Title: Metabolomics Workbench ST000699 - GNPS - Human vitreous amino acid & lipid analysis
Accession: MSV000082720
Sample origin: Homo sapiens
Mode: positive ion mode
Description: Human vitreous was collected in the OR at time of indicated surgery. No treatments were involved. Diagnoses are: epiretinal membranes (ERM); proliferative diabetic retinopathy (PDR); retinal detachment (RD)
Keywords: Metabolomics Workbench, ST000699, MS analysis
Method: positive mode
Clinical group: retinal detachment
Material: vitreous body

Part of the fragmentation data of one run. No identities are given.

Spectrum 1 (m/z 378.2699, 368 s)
m/z	相対強度
93.072	43
98.976	9
104.113	36
118.919	39
136.934	62
162.946	238
180.956	77
184.073	42
222.025	86
240.029	55
256.968	113
257.969	135
264.269	282
297.014	23
343.210	82
369.267	381
378.274	1000

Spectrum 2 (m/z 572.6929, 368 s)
m/z	相対強度
95.085	24
155.143	45
183.172	31
207.182	29
327.252	26
355.285	282
383.314	1000
411.348	437
439.374	33
572.689	116

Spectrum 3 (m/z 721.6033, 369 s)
m/z	相対強度
124.997	7
184.074	188
185.077	106
186.079	101
187.086	38
665.537	9
703.466	14
718.595	28
719.317	7
719.586	7
721.601	1000

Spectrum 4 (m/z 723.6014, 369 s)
m/z	相対強度
510.520	17
510.545	8
534.530	30
540.533	125
540.595	6
664.524	283
706.476	7
723.594	1000

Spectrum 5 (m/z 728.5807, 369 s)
m/z	相対強度
184.072	346
516.516	22
556.503	176
556.538	27
680.498	348
717.589	1000
728.575	162

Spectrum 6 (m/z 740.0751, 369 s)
m/z	相対強度
59.064	21
146.981	20
556.505	842
557.511	53
680.497	1000
681.500	119
740.077	54

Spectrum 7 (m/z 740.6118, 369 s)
m/z	相対強度
59.064	52
556.505	106
557.508	522
680.496	131
681.501	1000
738.186	29

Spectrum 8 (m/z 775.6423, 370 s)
m/z	相対強度
184.073	248
717.588	1000
775.637	110

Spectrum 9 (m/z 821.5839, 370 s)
m/z	相対強度
556.503	153
680.494	293
739.569	1000
777.537	20
790.539	21
821.572	769

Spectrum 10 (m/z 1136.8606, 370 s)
m/z	相対強度
104.108	11
556.502	39
680.489	43
680.511	39
681.508	35
718.596	16
739.566	472
740.575	173
741.574	54
753.566	12
1076.292	32
1076.325	34
1105.843	521
1106.347	25
1106.831	30
1136.854	1000

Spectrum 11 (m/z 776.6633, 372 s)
m/z	相対強度
184.074	206
185.077	34
717.589	84
718.593	1000

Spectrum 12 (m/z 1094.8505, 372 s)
m/z	相対強度
703.451	412
704.395	30
704.456	807
707.034	24
736.577	32
739.558	36
739.589	58
740.567	29
740.592	41
1053.414	34
1064.015	17
1074.051	17
1091.308	22
1094.857	1000

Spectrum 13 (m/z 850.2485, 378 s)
m/z	相対強度
207.033	21
223.064	29
266.999	32
281.051	89
281.078	10
285.005	13
297.085	45
299.063	19
341.019	67
341.044	9
353.930	16
355.070	404
359.035	8
371.101	310
415.025	17
415.042	24
429.086	177
445.116	155
503.087	10
503.115	28
519.136	33
519.160	10
577.120	31
593.150	24
744.039	12
788.107	9
788.193	12
815.195	37
815.218	125
850.250	1000

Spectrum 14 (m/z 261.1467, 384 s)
m/z	相対強度
54.986	47
98.976	1000
99.979	497
116.991	206
140.002	220
141.000	113
141.009	226
158.995	401
159.038	200
159.055	40
160.000	198
160.043	241
177.010	169
201.029	90
201.068	135
219.050	212
220.054	283
261.143	77

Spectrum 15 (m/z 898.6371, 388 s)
m/z	相対強度
59.066	59
309.285	166
507.332	16
733.463	94
764.392	19
789.495	39
898.643	1000

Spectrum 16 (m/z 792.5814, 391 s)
m/z	相対強度
184.074	152
579.529	24
579.556	6
607.556	9
651.535	41
705.504	38
733.506	12
734.568	228
790.025	6
792.587	1000

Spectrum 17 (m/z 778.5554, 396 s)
m/z	相対強度
579.530	1000
637.510	105
743.636	27
778.549	484

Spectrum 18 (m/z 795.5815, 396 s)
m/z	相対強度
184.073	52
579.534	1000
778.560	143

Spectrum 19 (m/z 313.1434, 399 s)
m/z	相対強度
91.055	751
149.025	830
205.096	167
313.141	1000

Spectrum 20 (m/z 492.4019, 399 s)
m/z	相対強度
102.128	1000
307.111	110
363.177	131
419.228	123
475.275	34
475.295	132
492.406	267

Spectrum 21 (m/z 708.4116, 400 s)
m/z	相対強度
88.114	185
579.532	612
667.222	76
667.248	68
708.414	1000

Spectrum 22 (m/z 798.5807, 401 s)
m/z	相対強度
113.134	34
149.023	221
167.034	92
184.071	22
261.147	20
279.159	89
391.285	1000
408.314	41
798.589	249

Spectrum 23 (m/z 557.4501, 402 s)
m/z	相対強度
59.062	443
60.046	15
167.076	58
167.158	44
373.109	12
414.284	52
453.095	55
557.447	1000

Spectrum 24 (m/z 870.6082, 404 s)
m/z	相対強度
59.063	37
184.079	8
383.296	24
479.387	7
480.386	54
538.244	28
540.235	43
579.515	7
808.477	35
810.506	130
870.607	1000

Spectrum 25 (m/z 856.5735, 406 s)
m/z	相対強度
506.372	6
513.252	6
544.451	14
551.497	16
673.513	106
673.556	6
693.301	9
701.247	9
761.511	30
773.543	15
791.566	28
797.503	141
839.480	10
856.578	1000

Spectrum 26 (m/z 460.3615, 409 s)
m/z	相対強度
57.076	38
71.087	67
109.106	42
127.111	207
155.110	25
155.143	50
271.189	509
299.176	34
299.219	1000
299.259	69
327.252	400
327.276	54
355.285	341
363.312	38
383.319	88

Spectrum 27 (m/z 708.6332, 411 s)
m/z	相対強度
88.113	352
89.061	24
177.111	53
283.181	25
327.202	149
708.632	1000

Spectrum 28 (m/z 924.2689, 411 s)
m/z	相対強度
223.063	17
281.052	94
281.061	38
297.079	13
341.016	42
355.067	312
355.085	57
371.098	312
371.122	109
429.095	246
445.113	179
445.127	79
503.094	17
889.225	168
889.262	67
924.277	1000

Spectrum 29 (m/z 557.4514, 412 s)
m/z	相対強度
59.063	1000
270.296	65
540.168	185

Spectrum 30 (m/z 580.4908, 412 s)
m/z	相対強度
149.103	17
189.088	39
229.161	65
247.172	79
257.157	259
275.166	220
293.173	217
311.193	51
461.403	61
517.444	159
517.466	246
563.465	726
580.489	1000

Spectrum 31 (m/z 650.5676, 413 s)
m/z	相対強度
88.114	580
258.276	64
563.390	237
577.343	144
632.603	150
633.401	334
633.417	100
650.576	1000

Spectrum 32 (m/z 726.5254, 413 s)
m/z	相対強度
119.086	156
335.121	33
337.269	22
363.293	53
364.261	34
413.270	26
414.270	65
441.342	105
575.422	43
601.143	59
709.463	32
709.497	1000
726.527	719

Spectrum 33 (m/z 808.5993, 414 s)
m/z	相対強度
579.534	1000
603.542	90
625.508	98
625.543	23
651.537	36
721.474	415
721.598	50
749.513	279
791.563	32
805.896	24

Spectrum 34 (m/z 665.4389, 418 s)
m/z	相対強度
59.063	79
59.069	16
89.060	21
133.089	48
178.115	14
283.174	267
284.177	134
300.873	48
438.837	29
493.342	61
521.394	31
535.029	16
545.344	40
597.244	17
603.242	68
605.330	34
630.290	121
648.532	88
648.556	53
665.441	1000

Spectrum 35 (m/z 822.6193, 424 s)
m/z	相対強度
184.073	117
185.076	27
579.534	131
725.504	21
763.601	146
764.606	1000
784.579	94

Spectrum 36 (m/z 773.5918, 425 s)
m/z	相対強度
184.073	177
492.344	24
579.532	41
601.515	82
725.505	155
762.598	1000
773.591	138

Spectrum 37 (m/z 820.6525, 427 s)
m/z	相対強度
184.073	119
762.598	1000
820.652	168

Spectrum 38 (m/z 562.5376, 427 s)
m/z	相対強度
89.062	52
107.069	12
133.084	47
133.095	9
151.094	15
177.057	11
195.123	398
252.269	58
252.287	19
264.270	289
282.280	81
363.312	84
377.338	23
482.407	35
517.466	135
517.492	18
527.450	65
562.536	1000

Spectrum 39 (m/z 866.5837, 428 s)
m/z	相対強度
725.509	188
784.577	707
866.582	1000

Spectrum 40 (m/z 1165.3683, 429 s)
m/z	相対強度
59.063	59
534.512	42
534.529	44
535.527	30
552.530	56
609.661	25
610.587	306
611.590	829
612.590	1000
613.595	356
725.524	23
784.584	247
1165.385	167
